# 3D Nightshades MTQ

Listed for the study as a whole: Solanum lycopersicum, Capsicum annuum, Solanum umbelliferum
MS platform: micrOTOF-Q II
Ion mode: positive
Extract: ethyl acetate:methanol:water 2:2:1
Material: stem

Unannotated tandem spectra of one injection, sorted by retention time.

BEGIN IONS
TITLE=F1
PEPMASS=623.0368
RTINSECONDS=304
540.005 100
623.033 76
477.990 48
558.016 48
393.972 28
475.990 23
415.970 20
455.991 19
331.955 18
289.949 16
413.981 15
541.010 12
351.966 12
269.937 12
245.938 11
125.992 10
329.962 10
290.927 10
287.955 9
291.942 9
353.964 9
247.938 8
274.933 8
349.964 8
352.946 7
229.920 6
311.957 6
457.986 6
333.955 6
478.978 6
396.955 6
182.968 6
416.972 5
168.003 5
227.930 5
310.991 5
END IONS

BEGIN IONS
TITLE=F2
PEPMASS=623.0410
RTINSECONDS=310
540.004 100
623.033 65
558.014 36
477.992 31
455.988 26
393.969 26
475.990 24
331.956 22
415.972 15
413.977 15
269.940 14
289.947 14
541.009 13
290.929 11
351.967 10
329.960 10
267.949 9
373.966 9
311.952 8
245.941 8
247.935 8
457.979 8
274.933 7
287.952 7
333.955 7
349.964 7
291.946 6
125.990 6
352.947 6
292.928 6
395.965 6
246.923 6
212.917 5
476.992 5
478.981 5
332.941 4
END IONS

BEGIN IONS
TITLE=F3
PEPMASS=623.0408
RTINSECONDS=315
540.006 100
623.033 87
558.015 40
477.991 33
475.992 27
393.970 25
455.990 22
331.954 22
415.978 16
413.980 13
541.011 11
267.943 11
125.991 9
269.945 9
332.950 8
289.949 8
245.942 8
247.936 7
621.402 7
352.961 7
274.934 7
457.990 7
309.956 6
291.942 6
290.931 6
288.939 6
243.943 6
212.920 6
329.970 6
351.965 6
411.977 5
416.957 5
292.929 5
206.969 5
225.939 5
227.929 5
END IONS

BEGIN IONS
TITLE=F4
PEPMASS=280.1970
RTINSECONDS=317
224.133 100
195.091 20
225.133 18
150.094 17
251.157 11
196.092 10
194.085 8
182.114 6
END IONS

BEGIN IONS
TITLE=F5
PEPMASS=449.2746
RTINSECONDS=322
337.276 100
338.279 20
113.001 12
95.085 7
245.228 5
123.114 5
263.235 4
175.152 4
107.086 3
149.131 3
339.284 3
383.154 3
340.268 2
91.057 2
338.184 2
401.173 2
147.111 2
119.087 2
227.167 2
109.102 2
377.042 2
144.089 1
END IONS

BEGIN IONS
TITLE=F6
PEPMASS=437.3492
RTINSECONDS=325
391.336 100
215.182 39
392.336 30
227.182 25
159.118 24
173.133 20
201.165 18
107.085 17
243.210 17
281.225 16
295.244 16
253.196 16
119.086 16
229.195 16
109.100 14
189.166 14
149.134 14
203.183 14
285.185 14
145.101 13
267.216 13
105.069 12
175.148 11
161.131 11
239.181 11
163.149 10
327.232 10
299.212 10
121.100 10
133.100 9
241.198 9
211.154 9
321.262 9
287.200 9
147.117 9
283.236 8
END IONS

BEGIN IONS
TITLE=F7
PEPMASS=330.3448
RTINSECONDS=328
312.329 100
313.334 16
286.312 13
106.084 10
102.093 8
88.081 6
230.114 5
276.236 5
END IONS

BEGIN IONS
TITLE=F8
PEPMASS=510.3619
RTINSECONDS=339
507.304 100
507.809 55
508.306 27
444.233 7
209.157 5
140.081 5
184.071 5
465.325 5
313.281 4
508.806 4
466.326 3
479.248 3
END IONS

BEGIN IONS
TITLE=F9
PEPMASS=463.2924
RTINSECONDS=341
461.283 100
347.182 39
451.214 33
315.234 32
351.287 31
133.070 30
407.209 26
END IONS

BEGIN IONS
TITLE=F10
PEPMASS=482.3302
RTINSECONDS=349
341.307 100
342.305 22
310.311 14
343.309 7
285.279 5
311.318 4
342.117 3
267.298 2
END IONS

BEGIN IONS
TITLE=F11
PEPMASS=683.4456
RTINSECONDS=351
573.488 100
575.497 64
313.281 43
301.075 34
230.116 32
243.125 26
574.487 25
126.069 19
239.257 18
681.022 18
199.107 14
337.281 14
291.242 13
END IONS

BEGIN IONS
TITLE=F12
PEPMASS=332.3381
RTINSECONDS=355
240.270 100
91.054 37
241.276 18
254.946 4
242.286 4
END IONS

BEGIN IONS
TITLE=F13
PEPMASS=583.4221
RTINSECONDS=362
491.351 100
492.355 43
119.086 24
209.136 17
159.116 17
221.153 16
133.100 16
165.093 15
157.102 13
145.102 12
197.132 11
105.069 11
493.362 10
285.184 10
109.102 9
287.199 9
235.154 9
131.087 9
175.150 9
201.159 9
237.163 9
311.202 9
249.167 8
425.296 8
211.146 8
286.186 8
183.118 8
143.089 7
399.289 7
385.274 7
107.085 7
121.101 7
151.077 7
137.094 7
207.134 7
259.154 6
END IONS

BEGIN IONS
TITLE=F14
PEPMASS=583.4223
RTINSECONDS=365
491.351 100
492.349 35
583.414 29
145.100 18
157.103 17
209.133 17
221.156 17
119.084 16
207.136 16
197.136 15
105.069 15
143.083 12
171.115 12
123.081 11
283.208 11
165.090 11
425.305 11
159.113 10
249.160 10
378.242 10
107.087 10
181.107 9
385.259 9
147.084 9
195.116 9
95.087 8
121.106 8
133.097 8
239.180 8
213.160 8
293.186 8
364.234 8
210.135 7
267.207 7
399.284 7
135.078 7
END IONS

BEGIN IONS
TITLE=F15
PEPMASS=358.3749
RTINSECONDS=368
340.357 100
106.081 19
341.363 19
355.276 11
END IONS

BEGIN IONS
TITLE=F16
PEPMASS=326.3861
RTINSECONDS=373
186.224 100
187.227 13
184.210 8
END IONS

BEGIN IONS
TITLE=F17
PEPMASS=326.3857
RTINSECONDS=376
186.224 100
270.287 12
187.227 11
184.208 10
END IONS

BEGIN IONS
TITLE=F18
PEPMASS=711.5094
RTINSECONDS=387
599.502 100
600.507 44
337.277 27
601.520 24
263.241 22
95.083 20
575.499 19
597.484 16
109.101 14
520.438 13
112.998 13
338.279 11
135.119 11
134.984 10
258.155 10
598.478 9
208.174 8
453.225 8
576.506 7
119.086 6
313.282 6
339.293 6
105.069 6
133.101 6
447.261 5
596.471 5
123.121 5
245.232 5
317.263 5
121.102 5
169.025 5
240.143 5
473.354 4
343.180 4
220.168 4
454.245 4
END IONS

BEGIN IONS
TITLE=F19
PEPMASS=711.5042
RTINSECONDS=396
599.505 100
600.512 63
337.277 25
263.236 23
601.526 22
597.481 22
113.002 20
95.081 18
119.083 16
575.500 13
264.239 11
93.067 10
169.033 10
338.278 9
598.478 9
109.100 8
134.985 7
107.085 7
245.232 7
709.459 6
105.067 6
147.121 6
331.099 6
577.515 6
187.039 5
123.118 5
574.473 5
369.220 5
133.100 5
521.446 5
525.466 5
161.138 4
207.176 4
184.075 4
602.519 4
603.542 4
END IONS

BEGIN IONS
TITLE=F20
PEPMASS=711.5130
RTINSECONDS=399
599.502 100
600.503 42
95.083 42
263.235 41
597.491 26
601.508 24
337.273 23
134.982 21
575.495 20
256.262 17
576.494 16
598.478 16
112.999 14
133.102 13
453.224 13
93.070 11
602.510 10
573.498 9
121.102 9
191.186 8
257.267 8
709.476 8
574.483 8
189.164 8
107.086 7
147.077 7
306.284 7
246.235 7
145.108 6
603.533 6
249.150 6
159.128 5
577.494 5
END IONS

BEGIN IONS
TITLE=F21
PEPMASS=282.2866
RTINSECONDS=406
240.270 100
95.083 21
241.274 16
97.090 11
93.067 10
111.078 8
100.082 8
247.240 8
107.089 7
96.084 7
226.221 7
265.249 7
156.174 6
114.088 6
109.097 5
135.116 4
130.081 4
121.109 4
266.256 4
242.276 4
128.114 3
END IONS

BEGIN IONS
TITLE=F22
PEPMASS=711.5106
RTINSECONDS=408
599.504 100
600.502 50
337.273 41
263.236 38
95.083 33
597.486 24
134.982 20
338.277 18
601.513 17
575.502 15
169.029 12
598.488 11
113.004 11
135.114 10
453.242 10
93.067 9
602.528 8
91.054 8
709.487 8
577.507 8
123.118 8
319.865 7
603.538 7
574.477 7
110.105 6
193.157 6
109.101 6
576.498 6
264.234 5
163.149 5
543.484 5
107.088 5
121.103 5
161.125 5
105.073 4
544.478 4
END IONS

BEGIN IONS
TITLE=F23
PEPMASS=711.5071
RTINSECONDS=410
599.505 100
600.506 78
337.274 42
263.237 27
575.496 22
95.085 20
597.483 19
601.519 17
134.981 17
603.529 12
338.277 12
107.086 10
133.101 10
113.004 10
264.242 10
93.068 8
574.483 8
91.057 8
602.510 8
596.450 7
109.104 7
453.230 7
137.131 6
147.116 6
598.487 6
119.086 6
121.099 6
135.115 5
161.130 5
319.270 5
543.486 5
525.463 5
368.342 5
573.479 4
245.225 4
265.253 4
END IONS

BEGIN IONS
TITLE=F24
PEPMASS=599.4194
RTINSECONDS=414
221.153 100
165.093 52
145.103 31
203.146 29
119.086 27
171.117 24
313.216 22
139.115 20
413.267 20
223.151 18
121.099 18
197.134 18
147.084 18
161.132 18
311.202 17
299.197 16
93.070 14
247.165 14
211.149 14
209.136 13
366.254 13
159.120 13
365.250 13
298.193 13
131.085 12
249.166 12
137.095 12
245.169 12
105.068 11
233.154 11
273.187 11
251.176 11
287.202 11
196.122 11
222.155 11
133.099 10
END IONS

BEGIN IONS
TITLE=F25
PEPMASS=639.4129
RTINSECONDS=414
581.359 100
582.361 45
489.292 12
547.339 11
583.358 9
475.281 9
533.322 8
621.390 5
548.350 4
490.299 4
293.152 4
534.329 3
622.397 3
476.291 3
559.244 3
383.221 3
587.224 2
512.405 2
295.156 2
563.377 2
483.279 2
549.339 2
592.589 2
561.379 2
461.267 2
491.308 2
568.279 2
426.248 2
444.251 2
329.237 2
579.233 1
325.168 1
345.197 1
310.189 1
311.195 1
388.245 1
END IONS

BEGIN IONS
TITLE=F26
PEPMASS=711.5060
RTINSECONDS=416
599.503 100
600.506 62
263.240 27
337.277 26
601.515 25
113.000 22
245.230 22
597.484 18
95.089 15
93.068 15
134.983 14
169.029 13
575.503 13
105.069 12
135.116 11
91.051 9
109.101 9
338.276 8
543.471 8
576.493 8
596.461 7
107.089 6
525.452 6
453.236 6
319.259 6
602.524 5
121.098 5
189.165 5
125.091 5
133.099 5
603.542 5
265.250 4
339.288 4
598.492 4
545.491 4
147.116 4
END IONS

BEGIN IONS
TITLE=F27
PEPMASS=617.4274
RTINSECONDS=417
540.005 100
221.154 51
157.108 36
413.981 34
478.000 33
133.102 32
123.082 31
195.115 27
415.977 26
147.081 25
393.976 25
189.130 24
286.191 24
615.482 23
145.100 22
165.085 22
298.201 21
105.071 20
199.112 20
175.152 18
455.990 18
163.108 18
413.283 18
558.012 18
151.082 17
289.941 17
329.213 17
173.091 17
272.186 17
365.252 16
311.214 16
324.204 16
269.952 15
602.015 15
285.178 14
379.247 14
END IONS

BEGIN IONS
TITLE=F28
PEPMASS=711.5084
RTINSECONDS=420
599.504 100
600.511 33
263.242 22
337.274 19
601.516 15
95.084 15
112.998 14
597.487 12
575.505 10
603.526 10
109.100 9
121.101 8
338.276 7
134.983 7
245.226 6
339.286 6
598.487 5
169.028 5
96.088 5
283.256 5
94.073 5
149.131 4
453.228 4
119.084 4
107.084 4
105.073 4
708.472 4
543.490 3
596.457 3
122.107 3
602.525 3
319.265 3
91.051 3
93.066 3
307.268 3
709.477 3
END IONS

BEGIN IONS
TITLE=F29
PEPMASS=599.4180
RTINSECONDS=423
596.284 100
221.154 42
595.281 39
165.094 28
133.100 25
223.150 24
535.262 22
536.259 22
95.084 22
209.135 21
203.148 19
137.099 19
147.082 18
594.276 18
119.083 16
313.216 16
597.293 15
271.200 15
233.136 15
157.107 14
365.245 14
169.108 14
419.304 14
93.070 13
299.197 13
107.086 13
247.164 13
105.069 12
489.355 12
145.102 12
323.238 12
433.192 12
534.264 11
197.134 11
281.193 10
248.166 10
END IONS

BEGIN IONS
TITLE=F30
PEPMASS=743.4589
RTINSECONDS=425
277.182 100
137.061 37
613.445 25
249.185 22
573.492 20
231.176 17
278.186 14
614.450 11
306.280 10
337.278 8
574.488 7
161.101 7
95.084 6
169.025 6
221.193 6
111.042 5
135.114 5
109.101 4
351.218 4
147.116 4
107.088 4
631.567 4
96.087 4
279.188 4
593.258 3
203.184 3
310.309 3
138.064 3
110.103 3
113.061 3
122.101 3
177.095 3
261.229 3
313.279 3
335.261 3
214.184 3
END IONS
